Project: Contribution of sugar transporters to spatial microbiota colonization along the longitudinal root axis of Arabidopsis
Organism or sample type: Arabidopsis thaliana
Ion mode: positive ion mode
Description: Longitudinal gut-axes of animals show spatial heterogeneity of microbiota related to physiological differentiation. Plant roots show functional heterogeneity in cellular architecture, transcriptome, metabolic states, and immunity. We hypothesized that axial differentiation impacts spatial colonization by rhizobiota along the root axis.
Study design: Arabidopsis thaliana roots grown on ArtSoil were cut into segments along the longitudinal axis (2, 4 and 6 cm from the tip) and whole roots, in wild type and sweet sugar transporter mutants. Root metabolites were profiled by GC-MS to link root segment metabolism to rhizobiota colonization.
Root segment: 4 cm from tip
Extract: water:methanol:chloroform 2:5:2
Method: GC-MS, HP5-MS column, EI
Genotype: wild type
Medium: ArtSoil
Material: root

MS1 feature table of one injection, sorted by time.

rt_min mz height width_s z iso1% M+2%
10.80 91.057 4.6e3 2 - - -
10.80 119.033 4.6e3 1 - - -
10.80 173.040 4.0e3 2 - - -
10.80 350.139 4.0e3 2 1 34 16
10.80 205.054 3.5e3 1 - - -
10.80 85.047 3.4e3 4 - - -
10.80 71.029 3.2e3 2 - - -
10.80 72.039 1.4e4 2 - - -
10.80 177.049 1.4e4 2 - - -
10.80 61.012 1.0e4 2 - - -
10.80 75.104 9.4e3 2 - - -
10.80 115.004 7.9e3 2 - - -
10.80 118.999 4.4e3 2 - - -
10.80 99.023 4.3e3 1 - - -
10.80 103.027 4.0e3 2 - - -
10.80 70.024 3.9e3 2 - - -
10.80 60.032 3.1e3 2 - - -
10.82 158.065 4.2e3 3 - - -
10.82 84.045 2.4e4 2 - - -
10.86 97.101 3.3e3 3 - - -
10.86 141.066 3.4e3 2 - - -
10.89 86.042 1.1e4 2 1 11 -
10.89 200.129 8.2e3 2 - - -
10.89 131.042 3.7e3 1 - - -
10.89 102.072 3.0e3 3 - - -
10.89 128.088 6.5e3 2 - - -
10.89 130.057 4.0e3 3 - - -
10.89 89.042 3.0e3 4 - - -
10.89 100.058 1.4e4 2 - - -
10.90 128.053 5.2e3 1 - - -
10.90 115.081 5.0e3 2 - - -
10.90 243.099 8.0e3 1 - - -
10.90 116.064 4.9e3 2 - - -
10.90 101.046 3.3e3 3 - - -
10.90 185.066 3.6e3 2 - - -
10.90 275.114 3.3e3 2 1 22 10
10.91 111.044 7.0e3 1 - - -
10.91 141.074 6.9e3 1 - - -
10.91 83.054 5.5e3 1 - - -
10.91 131.039 4.0e3 2 - - -
10.91 172.094 3.5e3 3 - - -
10.92 227.140 5.9e3 3 - - -
10.96 154.105 3.6e3 2 - - -
10.98 155.107 2.8e4 2 1 13 -
10.98 143.053 2.4e4 2 1 15 -
10.98 97.101 2.2e4 2 1 10 -
10.98 245.156 9.4e3 2 1 21 6
10.98 69.069 8.5e3 2 - - -
10.98 215.145 7.7e3 2 - - -
10.98 111.117 6.2e3 2 1 8 -
10.98 213.130 5.3e3 2 1 21 -
10.98 129.038 4.6e3 2 - - -
10.98 109.101 4.5e3 2 1 14 -
10.99 83.086 2.6e4 2 1 8 -
10.99 69.033 1.1e4 2 - - -
10.99 127.112 1.1e4 2 1 12 -
10.99 117.037 8.7e3 2 1 12 8
10.99 139.112 8.4e3 2 1 13 -
10.99 216.153 6.3e3 2 - - -
10.99 231.141 3.9e3 2 1 23 -
10.99 145.066 3.6e3 2 - - -
10.99 125.096 3.4e3 2 - - -
10.99 96.093 3.1e3 1 - - -
11.01 191.092 1.8e4 2 1 19 9
11.02 174.113 4.9e3 2 1 20 12
11.02 267.088 3.3e3 2 - - -
11.03 267.086 3.8e3 2 - - -
11.05 156.085 1.0e4 2 1 16 -
11.05 217.107 8.4e3 2 1 20 -
11.06 221.085 4.4e3 2 - - -
11.10 176.093 2.1e4 2 1 15 9
11.10 128.089 1.4e4 2 - - -
11.10 176.092 1.9e4 2 1 17 10
11.10 348.161 4.1e3 2 - - -
11.11 293.129 3.0e3 1 1 33 16
11.12 163.098 1.8e4 1 1 18 8
11.12 130.036 1.3e4 1 - - -
11.12 292.122 9.1e3 2 - - -
11.12 334.133 9.1e3 2 1 32 17
11.12 349.157 7.7e3 2 1 28 15
11.12 235.117 6.8e3 2 - - -
11.12 116.089 6.0e3 2 - - -
11.12 190.122 5.2e3 1 - - -
11.12 244.082 4.8e3 1 - - -
11.12 221.088 4.6e3 2 - - -
11.12 205.105 3.6e3 2 - - -
11.12 117.037 2.1e4 2 - - -
11.12 306.139 2.0e4 1 1 30 16
11.12 216.088 1.7e4 1 - - -
11.12 160.080 1.4e4 2 1 20 8
11.12 70.028 1.0e4 2 - - -
11.12 189.130 9.6e3 1 - - -
11.12 174.078 8.5e3 1 - - -
11.12 132.033 8.3e3 1 - - -
11.12 204.092 8.0e3 2 - - -
11.12 142.068 7.2e3 1 - - -
11.12 245.071 6.8e3 2 - - -
11.12 172.095 5.3e3 1 - - -
11.12 128.054 3.3e3 1 - - -
11.12 146.078 3.0e3 1 - - -
11.13 131.036 2.2e4 2 - - -
11.13 75.105 7.9e3 1 - - -
11.13 150.053 5.2e3 2 - - -
11.13 103.018 3.9e3 2 - - -
11.13 115.005 3.8e3 2 - - -
11.13 98.043 3.0e3 1 - - -
11.13 91.056 3.0e3 3 - - -
11.13 133.041 2.1e4 1 - - -
11.13 72.039 8.5e3 2 - - -
11.13 140.053 2.0e4 3 - - -
11.13 121.537 9.1e3 2 1 15 -
11.13 112.058 8.2e3 2 - - -
11.13 154.069 7.2e3 2 - - -
11.14 214.073 1.7e4 2 1 24 -
11.14 80.049 6.2e3 3 - - -
11.14 93.543 4.9e3 2 - - -
11.14 86.051 4.8e3 2 - - -
11.14 155.078 4.7e3 2 - - -
11.14 159.082 4.3e3 1 - - -
11.14 107.540 4.2e3 2 - - -
11.14 141.058 4.2e3 3 - - -
11.14 114.040 4.1e3 1 - - -
11.14 228.121 3.6e3 2 1 27 -
11.14 273.121 3.5e3 2 - - -
11.14 66.024 6.7e3 2 - - -
11.14 237.116 4.7e3 2 - - -
11.14 82.066 8.1e3 2 - - -
11.14 110.097 4.8e3 2 1 14 -
11.14 67.051 3.8e3 2 - - -
11.14 283.154 3.6e3 2 1 26 -
11.14 81.069 3.0e3 2 - - -
11.15 96.081 2.8e4 2 - - -
11.15 61.011 2.3e4 2 1 9 7
11.15 94.065 6.4e3 2 - - -
11.15 97.088 4.1e3 2 - - -
11.15 171.107 3.1e3 2 - - -
11.15 83.069 3.1e3 1 - - -
11.15 124.112 4.0e3 2 - - -
11.15 254.115 3.7e3 2 - - -
11.16 139.086 3.5e3 1 - - -
11.16 186.059 1.5e4 2 1 15 7
11.16 276.109 1.4e4 2 1 24 10
11.16 248.115 5.3e3 2 - - -
11.16 173.088 4.7e3 2 - - -
11.16 129.068 3.7e3 1 - - -
11.16 201.083 3.4e3 2 - - -
11.19 140.086 4.7e3 2 - - -
11.20 131.042 1.3e4 2 - - -
11.20 158.077 6.9e3 2 - - -
11.20 102.072 4.3e3 2 - - -
11.20 173.097 3.7e3 2 - - -
11.20 100.058 2.9e4 2 - - -
11.20 149.055 2.6e4 2 - - -
11.20 246.134 2.5e4 2 - - -
11.20 142.068 2.1e4 2 - - -
11.20 143.054 2.0e4 2 - - -
11.20 172.097 1.7e4 2 - - -
11.20 133.048 1.5e4 2 - - -
11.20 130.053 1.4e4 1 - - -
11.20 73.124 1.3e4 1 - - -
11.20 214.104 7.4e3 2 - - -
11.20 146.081 6.6e3 2 - - -
11.20 247.134 5.9e3 2 - - -
11.20 144.063 5.7e3 2 - - -
11.20 232.120 5.7e3 2 - - -
11.20 68.050 5.6e3 2 - - -
11.20 75.105 5.5e3 37 - - -
11.20 117.051 5.3e3 2 - - -
11.20 114.073 4.9e3 2 - - -
11.20 219.104 4.0e3 2 - - -
11.20 101.054 3.9e3 2 - - -
11.20 128.088 3.8e3 1 - - -
11.20 60.031 3.6e3 2 - - -
11.20 134.047 3.6e3 2 - - -
11.20 99.060 3.4e3 2 - - -
11.20 221.088 3.4e3 2 - - -
11.20 69.032 5.0e3 2 - - -
11.20 132.043 4.2e3 2 - - -
11.23 299.072 3.1e3 2 - - -
11.26 83.053 7.0e3 2 - - -
11.26 174.102 3.6e3 2 - - -
11.26 155.106 1.4e4 2 - - -
11.26 97.101 1.2e4 2 1 9 -
11.26 143.053 5.6e3 2 - - -
11.26 127.111 3.8e3 2 1 14 -
11.26 231.142 3.7e3 2 - - -
11.26 111.117 3.7e3 2 - - -
11.26 83.082 3.6e3 2 - - -
11.26 252.078 3.3e3 2 - - -
11.26 173.099 1.2e4 2 - - -
11.26 117.037 9.5e3 2 1 12 8
11.26 109.101 5.5e3 2 - - -
11.26 213.130 5.0e3 2 1 19 23
11.26 245.156 4.8e3 2 - - -
11.26 229.162 4.6e3 1 - - -
11.26 159.083 4.5e3 2 - - -
11.26 69.070 4.5e3 2 - - -
11.26 139.112 4.0e3 2 - - -
11.26 131.085 3.0e3 1 - - -
11.27 73.125 3.5e3 2 - - -
11.27 171.077 2.8e4 2 1 18 -
11.27 100.022 1.4e4 2 1 11 4
11.27 199.072 6.0e3 2 - - -
11.27 189.087 3.6e3 2 - - -
11.27 71.990 3.4e3 2 - - -
11.28 329.140 7.9e3 2 1 34 14
11.28 215.068 3.9e3 1 - - -
11.30 155.100 2.1e4 2 - - -
11.30 156.091 6.6e3 2 - - -
11.30 83.062 3.8e3 4 - - -
11.33 156.085 5.0e3 10 - - -
11.33 278.207 1.2e4 2 1 26 6
11.34 221.086 4.2e3 2 - - -
11.34 120.081 4.9e3 2 1 12 -
11.37 147.175 3.9e3 4 - - -
11.38 239.056 6.5e3 2 1 21 10
11.38 342.152 3.3e3 2 1 30 17
11.38 127.024 4.7e3 102 - - -
11.41 117.037 4.8e3 2 - - -
11.41 447.111 3.2e3 2 1 37 23
11.41 292.135 1.5e4 2 1 31 15
11.41 220.095 6.9e3 2 - - -
11.41 205.108 3.8e3 2 - - -
11.41 217.107 5.2e3 2 1 21 14
11.45 228.067 7.6e3 2 - - -
11.47 78.024 8.7e3 106 - - -
11.50 207.033 1.5e4 2 1 22 -
11.50 295.104 1.1e4 2 1 30 17
11.50 341.019 9.9e3 2 1 34 26
11.50 355.071 7.7e3 2 - - -
11.50 281.053 5.0e3 2 1 29 21
11.50 267.001 4.7e3 2 - - -
11.51 324.988 4.6e3 1 1 34 -
11.51 219.124 7.5e3 2 1 22 -
11.51 117.072 3.2e3 2 - - -
11.51 129.072 4.3e3 2 - - -
11.56 217.075 1.7e4 1 - - -
11.57 292.135 9.8e3 2 1 31 -
11.57 220.096 4.5e3 2 - - -
11.63 247.119 4.6e3 2 1 27 10
11.63 129.073 6.0e3 2 - - -
11.63 288.110 4.9e3 2 1 22 10
11.63 89.042 3.9e3 2 - - -
11.63 170.064 3.9e3 2 1 18 22
11.63 156.080 3.4e3 4 - - -
11.64 198.059 1.1e4 2 - - -
11.64 304.105 3.5e3 2 - - -
11.64 156.049 5.5e3 2 - - -
11.65 235.115 3.4e3 2 - - -
11.66 383.177 3.1e3 1 1 37 -
11.67 158.065 3.3e3 2 - - -
11.67 159.070 3.0e3 2 - - -
11.67 133.089 2.9e4 2 1 13 -
11.67 84.045 1.5e4 2 1 9 -
11.67 91.055 1.3e4 2 1 11 4
11.67 250.127 1.1e4 2 1 20 -
11.67 105.070 1.1e4 2 1 12 -
11.67 132.081 9.0e3 2 - - -
11.67 146.097 7.6e3 2 - - -
11.67 103.055 6.3e3 2 - - -
11.67 299.073 5.6e3 2 1 25 16
11.67 130.068 5.3e3 5 - - -
11.67 104.062 5.2e3 2 - - -
11.67 114.074 5.0e3 2 - - -
11.67 144.081 3.0e3 2 - - -
11.67 159.073 3.0e3 2 - - -
11.69 272.126 1.2e4 2 - - -
11.70 184.041 1.2e4 2 - - -
11.70 272.125 1.1e4 2 1 27 10
11.70 369.116 1.0e4 2 1 24 11
11.70 134.044 7.3e3 3 - - -
11.75 126.017 3.0e3 106 - - -
11.75 117.040 5.0e3 2 - - -
11.81 306.149 1.9e4 2 1 32 15
11.81 117.059 9.9e3 2 - - -
11.81 118.066 4.0e3 2 - - -
11.81 144.058 3.3e3 1 - - -
11.81 134.048 3.0e3 3 - - -
11.81 130.035 1.6e4 2 - - -
11.81 234.110 9.9e3 2 1 22 10
11.81 117.055 9.4e3 3 - - -
11.81 205.107 9.2e3 2 1 21 -
11.81 61.011 6.3e3 3 - - -
11.81 100.057 5.6e3 2 - - -
11.81 143.063 5.2e3 2 - - -
11.81 132.081 3.9e3 2 - - -
11.81 157.081 3.6e3 2 - - -
11.81 72.039 3.4e3 3 - - -
11.81 231.118 3.1e3 2 - - -
11.82 116.055 2.4e4 2 - - -
11.82 74.046 1.3e4 2 - - -
11.82 131.073 9.3e3 2 - - -
11.82 128.053 6.0e3 2 - - -
11.82 244.083 5.1e3 2 - - -
11.82 186.080 3.9e3 2 - - -
11.82 191.091 3.8e3 2 - - -
11.82 233.113 3.7e3 2 - - -
11.82 215.102 3.6e3 2 - - -
11.82 129.044 5.0e3 2 - - -
11.82 69.041 4.0e3 3 - - -
11.82 218.111 3.9e3 1 - - -
11.83 217.107 9.3e3 2 - - -
11.84 155.090 3.5e3 2 - - -
11.87 211.001 4.6e3 4 - - -
11.90 156.084 9.5e3 2 - - -
11.90 157.088 3.7e3 3 - - -
11.91 130.064 3.1e3 2 - - -
11.91 342.149 1.1e4 1 1 34 18
11.91 239.055 8.1e3 2 1 22 -
11.94 244.119 3.1e3 2 - - -
11.94 244.117 3.4e3 4 - - -
11.96 217.106 8.7e3 2 1 20 -
11.96 66.021 3.7e3 48 - - -
11.97 292.133 4.9e3 2 - - -
12.00 147.175 3.8e3 2 - - -
12.05 101.069 9.4e3 2 - - -
12.05 205.098 4.3e3 2 - - -
12.05 203.101 3.6e3 2 - - -
12.05 151.041 3.6e3 2 - - -
12.05 189.076 3.3e3 2 - - -
12.05 248.265 3.2e3 2 - - -
12.05 129.085 2.8e4 1 - - -
12.05 100.058 2.6e4 2 - - -
12.05 218.108 2.5e4 2 - - -
12.05 158.067 2.5e4 2 1 16 9
12.05 140.053 2.3e4 2 1 16 9
12.05 174.094 2.1e4 2 1 15 -
12.05 258.098 2.0e4 2 1 22 10
12.05 204.098 1.9e4 2 - - -
12.05 131.036 1.9e4 2 - - -
12.05 221.085 1.0e4 2 1 25 14
12.05 130.076 1.0e4 1 - - -
12.05 245.124 8.8e3 2 - - -
12.05 214.073 8.5e3 2 - - -
12.05 132.033 8.4e3 2 - - -
12.05 61.011 8.2e3 2 1 10 -
12.05 274.128 7.7e3 2 1 25 -
12.05 320.152 7.7e3 2 - - -
12.05 72.039 7.0e3 2 - - -
12.05 114.072 6.8e3 2 - - -
12.05 219.109 6.8e3 2 - - -
12.05 202.107 5.8e3 1 - - -
12.05 117.034 5.4e3 2 - - -
12.05 150.049 5.3e3 2 - - -
12.05 134.043 4.8e3 4 - - -
12.05 113.066 4.7e3 2 - - -
12.05 115.078 4.0e3 1 - - -
12.05 83.036 3.6e3 2 - - -
12.05 89.042 3.5e3 2 - - -
12.05 321.160 3.5e3 1 - - -
12.05 98.044 3.5e3 2 - - -
12.05 83.059 3.4e3 2 - - -
12.06 133.014 1.6e4 1 - - -
12.06 133.046 1.5e4 1 - - -
12.06 186.060 6.0e3 2 - - -
12.06 112.058 5.1e3 2 - - -
12.06 276.112 4.3e3 1 - - -
12.06 103.018 3.3e3 2 - - -
12.06 248.272 3.1e3 1 - - -
12.07 217.106 5.5e3 2 - - -
12.14 83.073 2.6e4 2 - - -
12.14 94.066 2.2e4 2 - - -
12.14 62.018 8.8e3 2 - - -
12.14 103.056 4.3e3 2 - - -
12.14 121.100 3.7e3 2 - - -
12.15 80.050 2.4e4 2 - - -
12.15 108.081 2.3e4 2 - - -
12.15 218.102 2.2e4 2 1 19 10
12.15 69.069 1.9e4 2 - - -
12.15 170.099 1.8e4 2 1 15 7
12.15 93.069 1.7e4 2 - - -
12.15 67.054 1.6e4 2 - - -
12.15 185.123 1.5e4 2 1 15 6
12.15 136.111 1.4e4 2 - - -
12.15 134.095 1.3e4 2 1 12 -
12.15 192.120 1.3e4 2 1 19 5
12.15 97.089 1.3e4 2 - - -
12.15 81.064 1.1e4 2 - - -
12.15 122.097 1.1e4 2 1 11 -
12.15 91.054 1.1e4 2 - - -
12.15 95.083 9.5e3 2 - - -
12.15 109.088 6.8e3 2 - - -
12.15 87.027 6.1e3 2 1 10 -
12.15 119.085 5.3e3 2 - - -
12.15 68.056 5.3e3 2 - - -
12.15 63.008 4.8e3 2 - - -
12.15 153.073 4.2e3 2 - - -
12.15 120.083 3.8e3 2 - - -
12.15 100.058 3.3e3 2 - - -
12.15 84.076 4.1e3 1 - - -
12.21 129.039 3.6e3 2 - - -
12.21 217.106 6.4e3 2 - - -
12.22 174.113 2.9e4 2 1 18 9
12.22 197.110 7.7e3 2 1 19 -
12.22 86.042 4.5e3 2 - - -
12.22 333.136 4.0e3 2 1 37 14
12.22 89.041 3.7e3 2 - - -
12.25 226.126 3.6e3 2 - - -
12.26 117.037 1.0e4 2 1 12 9
12.26 129.039 4.2e3 2 - - -
